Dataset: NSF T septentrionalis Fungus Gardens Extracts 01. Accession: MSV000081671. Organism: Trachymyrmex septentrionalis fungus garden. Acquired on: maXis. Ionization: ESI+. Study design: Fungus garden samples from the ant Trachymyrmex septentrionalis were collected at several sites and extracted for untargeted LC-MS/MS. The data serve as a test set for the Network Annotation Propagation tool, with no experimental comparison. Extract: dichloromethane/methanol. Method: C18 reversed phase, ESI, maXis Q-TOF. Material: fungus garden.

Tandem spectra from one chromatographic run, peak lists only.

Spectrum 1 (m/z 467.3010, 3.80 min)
strong (>30%): 172.0393 177.1062 188.0991 193.0480 222.1172 248.9514 280.9110 284.1735 287.1570 291.1882 293.0704 326.2176 335.9987 349.2269 365.1587 393.1968 405.0847 431.1203

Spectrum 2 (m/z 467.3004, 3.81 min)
strong (>30%): 179.1502 200.1423 222.0479 229.0698 244.0847 250.1131 261.1129 262.1270 277.0966 299.1224 303.1695 317.0805 371.1027 384.8669 387.0576 390.0800 419.2213 447.7327

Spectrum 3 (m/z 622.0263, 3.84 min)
strong (>30%): 622.0311
medium (5-30%): 248.0788 251.0780 262.9908 274.1018 287.0347 294.0089 346.0980 353.0256 371.0009 382.1445 393.2967 445.2463 463.0092 477.1163 481.1442 558.0004 619.2757

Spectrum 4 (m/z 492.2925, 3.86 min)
strong (>30%): 207.0707 222.1190 311.0594 469.2559 474.2958
medium (5-30%): 237.1205 261.1265 291.1887 293.1442 295.1008 314.1292 325.0084 331.1883 396.2361 433.1992 463.2507 476.2725 490.3360

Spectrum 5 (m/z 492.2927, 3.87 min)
strong (>30%): 175.0731 175.1113 195.1096 205.1120 220.1036 233.1728 288.0239 288.1302 309.0461 310.0990 319.0739 321.1096 325.0209 337.2257 393.1200 403.1596 406.4725 480.2376

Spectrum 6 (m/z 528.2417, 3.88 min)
strong (>30%): 398.1727 528.2414
medium (5-30%): 222.0877 249.1285 251.0823 276.1405 314.1778 322.1564 367.0643 390.0944 398.6556 399.1729 402.4544 415.1902 449.1671 492.3115 494.2787 508.2721

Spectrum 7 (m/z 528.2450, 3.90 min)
strong (>30%): 528.2405
medium (5-30%): 176.0025 227.1098 233.0494 239.1181 261.0759 275.1601 287.0709 312.1223 321.1539 350.8039 351.2102 379.0739 381.1592 385.0516 406.6740 430.1183 456.9440

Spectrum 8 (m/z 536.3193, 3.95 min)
strong (>30%): 232.1258 235.1321 237.0556 240.1071 247.0191 249.1316 255.0588 306.1666 324.0692 325.0881 329.1777 375.0363 391.1939 435.2285 462.1389 465.1674 525.3053 534.3198

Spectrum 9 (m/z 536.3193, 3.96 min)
strong (>30%): 235.1475 270.1309 273.1169 293.1777 310.2234 315.1524 326.1661 333.2704 363.0832 375.2098 405.1097 410.0684 420.9666 425.9369 466.1756 518.1179 534.2647 536.3268

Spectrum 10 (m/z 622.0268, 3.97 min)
strong (>30%): 622.0315
medium (5-30%): 313.1954 349.1185 360.9204 377.9457 387.1050 392.1701 413.1870 440.0103 444.1051 475.9877 477.9974 489.2667 498.0343 505.0814 531.7242 580.1299 590.2793

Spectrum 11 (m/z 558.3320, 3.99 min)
strong (>30%): 191.1138 221.1448 247.1509 256.9403 287.1523 309.1845 314.2066 327.2030 331.1733 351.0740 351.9312 355.2886 392.1909 395.1277 415.0341 443.2292 443.3094 479.1204

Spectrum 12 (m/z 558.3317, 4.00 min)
strong (>30%): 177.1192 232.1295 238.1304 249.0932 251.0912 265.1608 287.0923 336.1004 393.2019 401.4528 419.2171 427.2933 483.1248 520.9033 539.1877 543.3026 555.2453 556.3130

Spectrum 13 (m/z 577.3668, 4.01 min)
strong (>30%): 204.0752 211.0599 215.0674 305.1177 318.0190 330.1758 349.0573 375.1912 377.2111 397.2467 410.4199 413.2671 419.3164 436.1223 442.0132 455.0965 508.6075 560.3751

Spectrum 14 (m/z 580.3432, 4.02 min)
strong (>30%): 173.1291 177.1124 251.0959 256.9729 309.2044 338.1020 375.2001 386.1971 391.1946 394.0995 424.4750 437.1612 444.9688 449.8723 453.1924 479.2388 483.1638 569.3230

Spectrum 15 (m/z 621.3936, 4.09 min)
strong (>30%): 166.0930 177.1085 201.1146 239.1497 267.1650 273.1176 283.1699 309.1961 330.3384 424.2495 472.1383 478.0021 509.9919 521.0352 532.1003 533.6292 613.3482 619.2964

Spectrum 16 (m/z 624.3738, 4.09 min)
strong (>30%): 622.0236
medium (5-30%): 177.1118 190.1267 201.1066 221.1450 230.0010 245.1100 289.0861 309.2000 338.1253 372.1145 422.0319 479.9871 481.5134 520.1894 540.0156 564.8835 578.2141

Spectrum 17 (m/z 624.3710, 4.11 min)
strong (>30%): 622.0310
medium (5-30%): 263.1124 289.1455 309.1617 327.2274 348.1546 378.1017 406.2042 471.9835 472.0178 475.1775 526.9131 530.0344 562.2903 567.1596 601.3184 609.2318 620.5999

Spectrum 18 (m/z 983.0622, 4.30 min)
strong (>30%): 922.0071 923.0129
medium (5-30%): 309.1969 385.2155 399.2433 415.1402 469.2238 487.2964 581.1763 583.7914 614.2711 627.2361 687.5851 735.2145 751.4417 801.1597 839.1287 849.0858

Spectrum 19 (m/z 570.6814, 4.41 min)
strong (>30%): 237.1311 239.1835 249.2056 261.0904 321.1141 339.2310 359.2121 361.1688 391.1808 423.2448 426.1137 427.7284 445.2272 457.1500 513.2876 553.2772 567.3207 568.2598

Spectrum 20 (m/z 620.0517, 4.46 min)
strong (>30%): 168.0737 177.1109 233.0497 235.9787 241.0602 343.0870 349.1622 358.9738 366.1305 386.2084 424.2127 434.0588 455.2445 533.1039 569.2990 593.1292 599.6628 600.2531

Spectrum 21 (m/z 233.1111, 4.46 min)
strong (>30%): 233.1102
medium (5-30%): 201.9793
weak (<5%): 187.1138 187.9860 192.1850 219.1079 223.0595

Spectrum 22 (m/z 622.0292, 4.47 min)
strong (>30%): 622.0238
medium (5-30%): 203.1015 344.9638 371.0389 403.0815 419.0801 422.9507 437.2305 464.1224 477.9850 479.2371 481.2761 511.1334 521.2519 540.0026 558.0302 568.1793 620.3937

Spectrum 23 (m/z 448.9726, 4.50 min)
strong (>30%): 235.9841
medium (5-30%): 187.0743 189.0366 197.0945 221.0878 226.0812 228.0203 233.0410 233.1302 238.9749 261.1496 285.0435 287.0609 299.1984 318.0989 354.9811 371.1406 415.2085

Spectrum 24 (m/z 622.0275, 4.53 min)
strong (>30%): 622.0288
medium (5-30%): 229.0733 231.0666 235.9875 279.1514 282.9854 291.0714 337.1631 345.0973 345.3091 383.8853 415.9739 436.4805 477.9854 483.0658 540.0136 599.8217 615.3351

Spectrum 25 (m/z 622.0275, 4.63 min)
strong (>30%): 622.0284
medium (5-30%): 280.1296 285.0438 323.0486 331.9478 337.1641 349.1382 350.1144 403.0914 406.9094 420.9510 460.3109 487.0533 490.2300 503.2653 519.2109 539.9959 540.9887

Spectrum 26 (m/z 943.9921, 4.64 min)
strong (>30%): 943.9899
medium (5-30%): 248.0794 324.9951 331.1312 359.2234 449.9663 451.2392 509.5013 675.9850 678.3419 683.8842 685.3192 739.1054 758.7846 769.3336 788.0759 791.2976 813.7396

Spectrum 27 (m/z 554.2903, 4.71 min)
strong (>30%): 213.0922 225.0922 243.1041 312.1974 331.1362 342.2070 437.1780
medium (5-30%): 267.1395 305.1423 311.0164 318.0068 324.2084 354.0795 397.1665 411.6539 417.2153 438.1654 478.0937

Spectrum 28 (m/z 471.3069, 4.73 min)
strong (>30%): 471.3048
medium (5-30%): 184.1659 232.0688 247.1528 249.0620 249.1209 259.0960 273.0758 301.1330 302.2020 309.0311 325.2151 341.1633 348.9647 356.2276 424.3189 426.0410 469.2674

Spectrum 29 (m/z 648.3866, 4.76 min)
strong (>30%): 485.3254 486.3260
medium (5-30%): 209.1161 261.0698 261.1895 265.0970 306.1464 309.9786 323.9426 432.1448 460.0872 460.2400 469.3343 511.1466 593.3165 605.3189 616.0223 648.3783

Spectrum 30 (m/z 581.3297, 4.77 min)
strong (>30%): 581.3328
medium (5-30%): 177.1137 181.0637 187.0920 199.0785 251.0840 262.1250 271.0212 284.1375 316.1685 317.2203 358.1752 391.1960 447.0955 463.2599 481.2604 513.2746 564.7963

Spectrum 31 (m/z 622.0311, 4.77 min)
strong (>30%): 488.2787 622.0297
medium (5-30%): 209.1148 271.1345 313.1633 316.8267 337.9333 378.1314 392.8939 452.0844 456.2631 471.2855 478.0039 482.1004 498.0881 535.0287 539.9993 578.2570

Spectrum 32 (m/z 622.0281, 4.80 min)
strong (>30%): 622.0272
medium (5-30%): 241.1150 257.0336 258.2003 262.1168 275.7903 292.1600 306.1501 354.1137 441.2369 461.9970 477.9881 483.1468 498.2709 540.0034 573.2505 604.8132 611.3150

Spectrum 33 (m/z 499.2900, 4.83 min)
strong (>30%): 499.2866
medium (5-30%): 175.0928 218.1248 225.2219 227.1805 253.0680 271.1399 286.0268 286.1525 295.1697 378.0730 385.2926 391.1935 450.2351 461.1718 463.2555 496.2627 497.2472

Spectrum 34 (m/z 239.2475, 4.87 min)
strong (>30%): 239.2470
medium (5-30%): 166.9952 220.1044
weak (<5%): 119.7540

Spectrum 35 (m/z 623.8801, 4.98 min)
strong (>30%): 622.0283
medium (5-30%): 168.1071 241.1567 283.1731 335.1701 348.1907 356.2383 367.0816 375.2162 396.8499 397.1881 461.2348 489.1151 513.2803 569.2794 605.2709 621.3421 621.8339

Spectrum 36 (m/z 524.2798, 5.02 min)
strong (>30%): 213.0925 439.2084
medium (5-30%): 203.9811 221.1885 225.0922 250.1777 251.0880 271.1228 274.1143 285.1067 313.2118 317.2125 414.8592 420.1461 437.0922 449.1887 521.1649 521.3033

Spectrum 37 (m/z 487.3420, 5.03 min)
strong (>30%): 189.1659 243.1333 487.3446
medium (5-30%): 216.1427 219.1481 227.1096 247.2487 254.1942 257.1853 275.0907 367.2617 370.2623 389.9012 413.2722 434.2744 443.3483 451.3201 485.2898

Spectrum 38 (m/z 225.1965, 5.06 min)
strong (>30%): 225.1971
medium (5-30%): 180.0874

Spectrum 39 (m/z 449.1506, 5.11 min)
strong (>30%): 337.0202 393.0898
medium (5-30%): 181.0259 189.1700 221.1211 226.2063 231.0752 243.0789 253.0101 258.1354 287.0125 312.9645 315.1070 317.0063 329.9438 346.0481 355.0371 356.1621

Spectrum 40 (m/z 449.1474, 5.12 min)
strong (>30%): 337.0276 393.0851
medium (5-30%): 182.1027 205.1228 224.0264 233.1065 235.1047 239.0709 240.0880 243.0772 252.1280 266.1153 291.9112 294.0437 314.1891 338.0399 389.0661 401.0549

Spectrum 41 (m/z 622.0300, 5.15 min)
strong (>30%): 622.0278
medium (5-30%): 209.1216 311.9642 316.9677 329.1230 333.0349 345.1971 351.0458 393.0418 427.2102 457.9768 500.9793 540.0145 546.1583 555.3033 588.2683 595.8577 619.2517

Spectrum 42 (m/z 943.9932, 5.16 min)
strong (>30%): 943.9970
medium (5-30%): 291.1354 293.2058 343.1253 375.0616 382.7126 520.3384 545.1749 569.0602 617.5430 633.9947 695.3991 722.9949 742.1553 763.0281 815.2126 832.5898 848.0944

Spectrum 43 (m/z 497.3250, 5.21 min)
strong (>30%): 497.3248
medium (5-30%): 215.1410 249.0219 253.0875 260.9555 268.1702 291.0884 319.2500 324.9210 325.0963 336.2298 349.2049 352.2256 355.0575 383.1708 384.2986 395.2578 495.3020

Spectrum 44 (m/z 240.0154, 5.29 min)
strong (>30%): 179.9925 180.9979
medium (5-30%): 178.1253 181.9901 207.9921
weak (<5%): 168.9993 181.0262 193.2283 238.1398

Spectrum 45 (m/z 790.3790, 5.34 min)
strong (>30%): 267.1219 387.1797 409.1624
medium (5-30%): 268.1281 388.1846

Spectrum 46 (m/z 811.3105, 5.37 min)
strong (>30%): 409.1599 425.1357
medium (5-30%): 191.0364 221.0304 295.1187 299.7122 302.1016 346.1414 377.0541 410.1630 423.2330 426.1445 427.1346 429.1375 497.3434 532.1807 564.3176 691.3514

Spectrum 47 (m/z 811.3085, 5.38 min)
strong (>30%): 409.1607 425.1345
medium (5-30%): 233.0493 306.1252 312.1452 410.1663 426.1343 427.1385 427.2531 427.3036 450.0651 457.1739 476.9265 491.0097 534.9653 592.0694 593.0162 706.2670

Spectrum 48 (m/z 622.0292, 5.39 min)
strong (>30%): 409.1602 622.0313
medium (5-30%): 191.0714 211.1369 216.1592 266.9762 269.0804 326.1631 410.1765 448.9185 463.0799 463.1143 487.8818 499.1097 505.2060 557.2382 567.9877 618.9990

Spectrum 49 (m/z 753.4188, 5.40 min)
strong (>30%): 367.2424 409.1626
medium (5-30%): 179.0892 189.0883 348.2120 365.2366 376.2210 390.2694 396.7217 410.1667 411.1690 421.0693 428.1516 452.2129 473.1790 580.6099 711.9515 714.2404

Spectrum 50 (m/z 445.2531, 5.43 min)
strong (>30%): 188.1410
medium (5-30%): 171.1193 178.0325 188.1745 223.1435 238.1084 244.1322 253.1619 258.8915 265.0382 265.1974 310.1910 322.0486 332.1505 333.1908 344.1361 381.2688 443.1889

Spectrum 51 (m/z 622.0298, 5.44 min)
strong (>30%): 622.0291
medium (5-30%): 191.1710 221.0596 221.0912 228.0602 237.1808 272.1196 282.0212 323.1011 325.7210 362.2346 392.2575 402.8781 477.9802 493.1490 530.1814 558.0122 619.3022

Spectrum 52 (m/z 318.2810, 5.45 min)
strong (>30%): 219.1745 220.1783
medium (5-30%): 179.0835 197.0913 203.1478 204.1594 221.1617 225.0898 240.0444 253.1119 253.2012 256.2083 256.2580 260.1733 266.0123 266.1543 296.9139 316.1558

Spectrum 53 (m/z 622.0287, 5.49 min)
strong (>30%): 622.0299
medium (5-30%): 221.0196 267.9378 283.1301 333.9779 351.2168 362.9613 368.8731 387.0329 412.4658 475.9934 477.9925 486.9892 503.2348 517.1030 540.0044 552.6660 558.0152

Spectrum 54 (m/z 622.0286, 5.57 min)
strong (>30%): 622.0323
medium (5-30%): 244.9539 261.1837 265.2392 383.1035 393.9632 395.3005 411.2183 413.2535 415.9641 425.6837 455.9908 489.1952 522.9598 534.9866 540.0167 558.1066 601.2406

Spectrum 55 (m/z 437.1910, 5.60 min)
strong (>30%): 437.1913
medium (5-30%): 203.1747 214.2525 217.0425 221.1517 229.1946 232.1118 238.9124 240.0662 265.0310 285.1808 313.2073 323.0638 331.1287 337.0010 347.1328 368.3611 419.1567

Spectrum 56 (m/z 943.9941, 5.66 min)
strong (>30%): 944.0038
medium (5-30%): 280.8497 417.1649 457.2983 460.1718 478.2859 527.2893 552.1627 594.6775 595.5371 601.7254 606.6014 606.7020 619.0216 657.6948 665.2802 692.5933 842.1733

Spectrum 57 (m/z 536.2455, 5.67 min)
strong (>30%): 214.1611 416.2047 476.2237 536.2508
medium (5-30%): 218.1510 229.0928 236.1409 237.1650 296.1591 341.0825 352.9793 356.1857 363.1247 417.2146 446.9607 477.2278 478.2321 507.8849

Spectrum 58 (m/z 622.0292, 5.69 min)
strong (>30%): 622.0299
medium (5-30%): 185.1368 245.1539 249.1992 277.0228 280.0287 282.1738 327.1138 338.0956 352.9447 371.1157 437.2539 450.1198 473.0446 477.9972 511.2914 569.4598 600.2854

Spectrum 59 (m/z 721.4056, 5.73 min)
strong (>30%): 333.2022 335.2201 409.1760
medium (5-30%): 334.2073 335.2637 336.2229 337.1011 387.2021 410.1792
weak (<5%): 205.1285 337.2179 338.1214 361.0168 370.0768 388.1907 391.2400 398.0897 605.0009

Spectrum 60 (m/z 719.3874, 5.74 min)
strong (>30%): 333.2032 335.2196 409.1762
medium (5-30%): 331.1393 334.2050 336.2194 337.1102 387.2026 410.1823
weak (<5%): 227.1276 388.2095 394.0481 395.1721 399.2158 450.4933 487.0923 577.5147

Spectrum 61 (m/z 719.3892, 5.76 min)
strong (>30%): 333.2052 335.2183 409.1763 410.1788
medium (5-30%): 187.1486 235.0964 247.1310 285.1882 298.1028 334.2086 334.3196 337.1055 387.1900 398.7480 402.1225 473.3217 555.1281 557.4305

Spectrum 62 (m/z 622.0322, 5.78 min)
strong (>30%): 622.0283
medium (5-30%): 185.1337 187.1478 217.1199 331.1965 333.1999 343.1246 356.2365 399.2905 409.1848 503.0901 523.2585 572.0013 577.0508 589.3077 605.2673 619.2908 619.4060

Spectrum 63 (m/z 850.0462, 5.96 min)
strong (>30%): 808.0027
medium (5-30%): 239.1201 255.9809 262.1463 385.2628 386.6670 405.2990 421.2847 436.8907 437.1855 459.2318 509.3168 520.6080 603.0539 763.9843 808.9945 809.9886 816.8052

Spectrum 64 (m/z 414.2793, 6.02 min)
strong (>30%): 237.1268 315.1749
medium (5-30%): 209.1402 238.1316 316.1771
weak (<5%): 187.1189 191.0921 255.1718 301.1451 310.9604 355.1295 381.1901

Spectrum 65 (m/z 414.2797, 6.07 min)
strong (>30%): 237.1274 315.1765
medium (5-30%): 185.0964 205.0138 213.1906 238.1313 241.1263 257.1586 264.9225 267.0576 316.1756 332.2175 389.0449 389.1231 396.2133 396.3003 412.2957
weak (<5%): 319.3130

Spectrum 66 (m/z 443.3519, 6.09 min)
strong (>30%): 229.1583 249.1728 285.1873 286.1878 287.2001 443.3550
medium (5-30%): 175.1097 191.1074 195.0775 267.1692 272.9509 273.1873 313.2237 315.2328 320.2585 355.2628 389.3166 425.3427

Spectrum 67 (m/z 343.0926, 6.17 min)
strong (>30%): 261.0146
medium (5-30%): 170.0161 173.0308 174.0357 179.0484 203.1051 203.1458 218.9988 236.9123 243.0812 243.9983 246.0055 262.0179 263.0107 267.0912 267.1384 288.9839 293.1392

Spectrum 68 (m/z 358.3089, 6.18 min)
strong (>30%): 259.2047
medium (5-30%): 181.0655 194.9935 205.1203 211.0529 217.1559 251.0883 260.2093 278.9004 282.0360 294.8262 297.0292 301.1259 304.9149 317.1444 324.2281 335.1446 339.2298

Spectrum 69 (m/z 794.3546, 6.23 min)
strong (>30%): 734.3350 794.3588
medium (5-30%): 215.0913 293.2236 297.1906 456.1893 463.2150 472.9938 496.0991 523.1663 538.2472 554.2559 614.2985 675.2999 678.4119 712.9909 735.3317 762.1559

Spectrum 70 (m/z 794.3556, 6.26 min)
strong (>30%): 794.3521
medium (5-30%): 216.9890 221.1352 265.1066 292.2076 339.1880 355.6731 356.1941 371.1589 451.1773 452.2049 529.2922 614.2837 622.8476 674.3330 734.3188 735.3345 760.4884

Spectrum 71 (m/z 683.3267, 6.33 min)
strong (>30%): 683.3252
medium (5-30%): 199.1037 213.1726 306.1554 325.1115 337.1601 367.2609 374.1754 377.1821 391.1728 397.3504 461.2549 505.0992 508.3298 509.1869 527.0795 538.1036 573.0361

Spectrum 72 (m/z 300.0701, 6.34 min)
strong (>30%): 176.0533 177.0616 178.0683 190.0689 191.0749 192.0780
medium (5-30%): 162.0359 175.0521 179.0574 191.1160 193.0654 226.0525 230.1098 248.2070 266.0651 271.2281 273.0791 280.0837

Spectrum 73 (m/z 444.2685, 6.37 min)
strong (>30%): 362.1901 363.1941 444.2698
medium (5-30%): 175.1110 189.1203 192.1050 232.0842 232.1154 239.1799 245.1895 282.1846 283.2275 343.2255 345.1185 381.0777 388.1836 408.2151 441.2979

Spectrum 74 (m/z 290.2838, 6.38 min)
strong (>30%): 198.2242 199.2222 290.2870
medium (5-30%): 176.0407 184.1362 187.0528 195.0849 202.1086 203.0761 205.1018 219.1425 229.0744 233.1491 237.1529 249.0030 251.1234 255.0399 255.1293
